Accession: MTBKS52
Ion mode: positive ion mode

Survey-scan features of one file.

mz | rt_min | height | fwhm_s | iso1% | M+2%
166.991 | 13.61 | 7.1e0 | 4 | - | -
102.511 | 13.61 | 3.0e0 | 8 | - | -
465.267 | 13.61 | 2.7e1 | 5 | - | -
117.961 | 13.61 | 1.4e1 | 3 | - | -
156.993 | 13.62 | 1.5e1 | 7 | - | -
466.261 | 13.63 | 7.1e0 | 4 | - | -
247.880 | 13.63 | 4.1e0 | 10 | - | -
447.256 | 13.64 | 2.2e1 | 6 | - | -
142.958 | 13.64 | 6.1e0 | 4 | - | -
302.985 | 13.65 | 1.3e1 | 7 | - | -
291.901 | 13.65 | 8.1e0 | 4 | - | -
149.026 | 13.65 | 6.5e0 | 4 | - | -
100.956 | 13.66 | 5.1e0 | 4 | - | -
271.090 | 13.66 | 4.1e0 | 3 | - | -
110.019 | 13.67 | 4.0e1 | 72 | - | -
130.966 | 13.67 | 5.5e0 | 3 | - | -
109.021 | 13.67 | 5.1e0 | 5 | - | -
101.511 | 13.69 | 1.4e1 | 3 | - | -
182.200 | 13.69 | 3.0e0 | 5 | - | -
112.519 | 13.70 | 3.5e1 | 19 | - | -
108.967 | 13.70 | 9.1e0 | 5 | - | -
102.129 | 13.70 | 9.1e0 | 6 | - | -
153.958 | 13.71 | 8.1e0 | 4 | - | -
124.958 | 13.71 | 8.1e0 | 5 | - | -
239.886 | 13.71 | 5.1e0 | 4 | - | -
313.912 | 13.72 | 1.5e1 | 6 | - | -
790.597 | 13.72 | 1.2e1 | 5 | - | -
102.124 | 13.72 | 1.2e1 | 4 | - | -
270.889 | 13.72 | 7.1e0 | 5 | - | -
539.194 | 13.72 | 1.5e1 | 9 | - | -
140.955 | 13.73 | 1.0e1 | 3 | - | -
145.959 | 13.74 | 2.3e1 | 5 | - | -
149.991 | 13.74 | 1.2e1 | 4 | - | -
113.967 | 13.75 | 3.1e1 | 15 | - | -
505.277 | 13.75 | 9.1e0 | 3 | - | -
112.968 | 13.75 | 9.1e0 | 4 | - | -
224.997 | 13.76 | 9.1e0 | 3 | - | -
161.983 | 13.76 | 7.1e0 | 5 | - | -
113.520 | 13.76 | 6.1e0 | 4 | - | -
166.997 | 13.76 | 5.1e0 | 4 | - | -
284.915 | 13.77 | 2.2e1 | 4 | - | -
137.966 | 13.77 | 1.4e1 | 5 | - | -
101.007 | 13.77 | 8.9e0 | 5 | - | -
144.981 | 13.78 | 1.5e1 | 7 | - | -
270.098 | 13.78 | 7.8e0 | 4 | - | -
791.606 | 13.78 | 4.1e0 | 4 | - | -
223.986 | 13.78 | 3.3e1 | 4 | - | -
245.882 | 13.79 | 2.7e1 | 5 | - | -
283.912 | 13.79 | 4.1e0 | 5 | - | -
614.471 | 13.81 | 7.5e0 | 5 | - | -
715.214 | 13.83 | 8.1e0 | 5 | - | -
289.891 | 13.83 | 6.0e0 | 4 | - | -
338.350 | 13.83 | 5.1e0 | 4 | - | -
103.959 | 13.83 | 4.1e0 | 8 | - | -
112.520 | 13.84 | 3.2e1 | 6 | - | -
101.074 | 13.85 | 1.7e1 | 8 | - | -
247.887 | 13.87 | 6.1e0 | 4 | - | -
158.963 | 13.88 | 2.7e1 | 11 | - | -
165.985 | 13.88 | 2.0e1 | 5 | - | -
125.973 | 13.88 | 1.3e1 | 5 | - | -
575.399 | 13.88 | 6.1e0 | 3 | - | -
163.981 | 13.88 | 6.1e0 | 6 | - | -
245.887 | 13.89 | 2.0e1 | 7 | - | -
140.955 | 13.89 | 1.2e1 | 5 | - | -
614.502 | 13.89 | 1.0e1 | 3 | - | -
137.962 | 13.89 | 1.6e1 | 4 | - | -
114.018 | 13.90 | 1.0e1 | 9 | - | -
112.965 | 13.90 | 9.1e0 | 10 | - | -
124.961 | 13.90 | 8.1e0 | 3 | - | -
364.355 | 13.90 | 5.1e0 | 4 | - | -
113.966 | 13.91 | 2.6e1 | 10 | - | -
160.981 | 13.91 | 7.3e0 | 7 | - | -
389.824 | 13.91 | 6.1e0 | 4 | - | -
102.504 | 13.92 | 5.1e0 | 4 | - | -
167.985 | 13.93 | 8.1e0 | 5 | - | -
101.069 | 13.94 | 1.6e1 | 5 | - | -
156.992 | 13.94 | 1.5e1 | 5 | - | -
101.010 | 13.94 | 9.0e0 | 10 | - | -
164.005 | 13.94 | 5.1e0 | 4 | - | -
110.974 | 13.94 | 5.1e0 | 4 | - | -
165.992 | 13.94 | 3.3e1 | 8 | - | -
178.995 | 13.94 | 1.5e1 | 6 | - | -
256.912 | 13.94 | 1.5e1 | 4 | - | -
130.972 | 13.94 | 7.2e0 | 5 | - | -
128.957 | 13.95 | 9.1e0 | 7 | - | -
795.535 | 13.96 | 7.6e0 | 4 | - | -
169.977 | 13.96 | 5.4e0 | 7 | - | -
101.507 | 13.97 | 1.4e1 | 15 | - | -
394.357 | 13.97 | 5.2e0 | 5 | - | -
142.992 | 13.99 | 2.5e1 | 13 | - | -
101.013 | 14.00 | 1.1e1 | 4 | - | -
286.906 | 14.00 | 1.5e1 | 2 | - | -
438.383 | 14.00 | 9.1e0 | 4 | - | -
619.430 | 14.00 | 5.1e0 | 4 | - | -
101.009 | 14.01 | 1.0e1 | 6 | - | -
465.406 | 14.01 | 4.1e0 | 6 | - | -
115.965 | 14.02 | 2.9e1 | 8 | - | -
102.511 | 14.02 | 3.0e0 | 4 | - | -
145.959 | 14.03 | 3.7e1 | 19 | - | -
158.967 | 14.03 | 2.9e1 | 9 | - | -
663.464 | 14.03 | 1.0e1 | 4 | - | -
110.522 | 14.03 | 6.1e0 | 11 | - | -
284.914 | 14.04 | 2.5e1 | 3 | - | -
195.996 | 14.04 | 1.1e1 | 4 | - | -
147.953 | 14.04 | 5.1e0 | 4 | - | -
130.971 | 14.05 | 1.2e1 | 3 | - | -
109.022 | 14.05 | 5.1e0 | 5 | - | -
158.961 | 14.06 | 2.4e1 | 5 | - | -
224.996 | 14.06 | 1.1e1 | 6 | - | -
160.980 | 14.06 | 4.1e0 | 9 | - | -
165.988 | 14.07 | 2.7e1 | 13 | - | -
156.994 | 14.07 | 1.4e1 | 6 | - | -
125.974 | 14.08 | 1.1e1 | 6 | - | -
100.960 | 14.08 | 9.2e0 | 4 | - | -
620.449 | 14.08 | 3.0e0 | 4 | - | -
101.968 | 14.09 | 6.1e0 | 6 | - | -
448.253 | 14.10 | 1.4e1 | 3 | - | -
746.573 | 14.10 | 1.0e1 | 3 | - | -
149.963 | 14.10 | 5.6e0 | 4 | - | -
223.994 | 14.11 | 3.9e1 | 5 | - | -
443.341 | 14.11 | 1.3e1 | 5 | - | -
113.015 | 14.13 | 3.9e1 | 6 | - | -
256.915 | 14.13 | 1.8e1 | 8 | - | -
313.909 | 14.13 | 1.5e1 | 9 | - | -
183.961 | 14.13 | 8.1e0 | 5 | - | -
137.963 | 14.14 | 1.0e1 | 5 | - | -
286.913 | 14.15 | 1.5e1 | 4 | - | -
306.893 | 14.15 | 4.1e0 | 4 | - | -
539.184 | 14.16 | 2.0e1 | 7 | - | -
101.070 | 14.16 | 1.3e1 | 2 | - | -
541.170 | 14.16 | 8.1e0 | 4 | - | -
619.450 | 14.16 | 7.1e0 | 5 | - | -
100.964 | 14.17 | 5.1e0 | 5 | - | -
141.959 | 14.18 | 3.5e1 | 6 | - | -
137.968 | 14.19 | 1.7e1 | 11 | - | -
101.010 | 14.19 | 1.1e1 | 8 | - | -
284.919 | 14.20 | 3.7e1 | 10 | - | -
101.073 | 14.20 | 1.9e1 | 5 | - | -
138.970 | 14.21 | 1.6e1 | 4 | - | -
614.489 | 14.21 | 1.4e1 | 8 | - | -
506.257 | 14.21 | 8.1e0 | 4 | - | -
658.521 | 14.21 | 1.1e1 | 7 | - | -
540.175 | 14.21 | 5.6e0 | 5 | - | -
109.519 | 14.22 | 5.1e0 | 5 | - | -
100.011 | 14.23 | 1.8e1 | 4 | - | -
505.257 | 14.23 | 1.3e1 | 4 | - | -
241.891 | 14.25 | 3.2e1 | 3 | - | -
245.880 | 14.26 | 2.5e1 | 9 | - | -
140.964 | 14.27 | 2.3e1 | 4 | - | -
200.990 | 14.27 | 7.1e0 | 3 | - | -
448.260 | 14.27 | 2.2e1 | 7 | - | -
311.254 | 14.27 | 1.9e1 | 6 | - | -
108.025 | 14.27 | 5.8e0 | 4 | - | -
137.965 | 14.30 | 1.5e1 | 7 | - | -
526.443 | 14.30 | 1.4e1 | 5 | - | -
124.967 | 14.30 | 8.1e0 | 4 | - | -
169.973 | 14.30 | 4.1e0 | 7 | - | -
114.017 | 14.31 | 1.5e1 | 18 | - | -
101.011 | 14.31 | 1.2e1 | 6 | - | -
179.000 | 14.31 | 9.1e0 | 3 | - | -
115.966 | 14.32 | 2.8e1 | 21 | - | -
142.988 | 14.32 | 2.1e1 | 6 | - | -
137.971 | 14.32 | 1.5e1 | 8 | - | -
113.017 | 14.32 | 4.0e1 | 43 | - | -
536.173 | 14.32 | 6.1e0 | 6 | - | -
505.255 | 14.34 | 1.0e1 | 4 | - | -
452.394 | 14.34 | 1.0e1 | 6 | - | -
144.980 | 14.35 | 1.7e1 | 3 | - | -
100.959 | 14.35 | 1.2e1 | 4 | - | -
125.973 | 14.35 | 9.1e0 | 6 | - | -
540.560 | 14.35 | 5.1e0 | 4 | - | -
178.994 | 14.36 | 1.0e1 | 3 | - | -
630.641 | 14.36 | 3.7e0 | 5 | - | -
112.519 | 14.38 | 4.0e1 | 45 | - | -
102.124 | 14.38 | 1.2e1 | 5 | - | -
454.456 | 14.38 | 7.2e0 | 7 | - | -
149.020 | 14.38 | 5.1e0 | 4 | - | -
239.883 | 14.38 | 5.1e0 | 5 | - | -
113.969 | 14.39 | 2.4e1 | 5 | - | -
564.544 | 14.39 | 7.1e0 | 5 | - | -
100.963 | 14.39 | 5.0e0 | 5 | - | -
165.990 | 14.40 | 1.8e1 | 5 | - | -
507.285 | 14.40 | 1.0e1 | 5 | - | -
112.961 | 14.40 | 7.1e0 | 6 | - | -
245.885 | 14.41 | 2.4e1 | 4 | - | -
101.015 | 14.42 | 7.7e0 | 4 | - | -
131.537 | 14.42 | 4.1e0 | 4 | - | -
541.206 | 14.43 | 1.7e1 | 6 | - | -
311.263 | 14.43 | 1.6e1 | 5 | - | -
467.273 | 14.43 | 7.1e0 | 2 | - | -
101.508 | 14.43 | 1.1e1 | 4 | - | -
540.212 | 14.43 | 6.1e0 | 6 | - | -
284.918 | 14.44 | 3.2e1 | 4 | - | -
113.966 | 14.44 | 2.3e1 | 4 | - | -
338.343 | 14.44 | 1.5e1 | 3 | - | -
399.325 | 14.44 | 9.7e0 | 5 | - | -
156.990 | 14.45 | 1.4e1 | 8 | - | -
108.022 | 14.45 | 5.1e0 | 6 | - | -
137.963 | 14.46 | 1.2e1 | 8 | - | -
313.907 | 14.46 | 1.2e1 | 3 | - | -
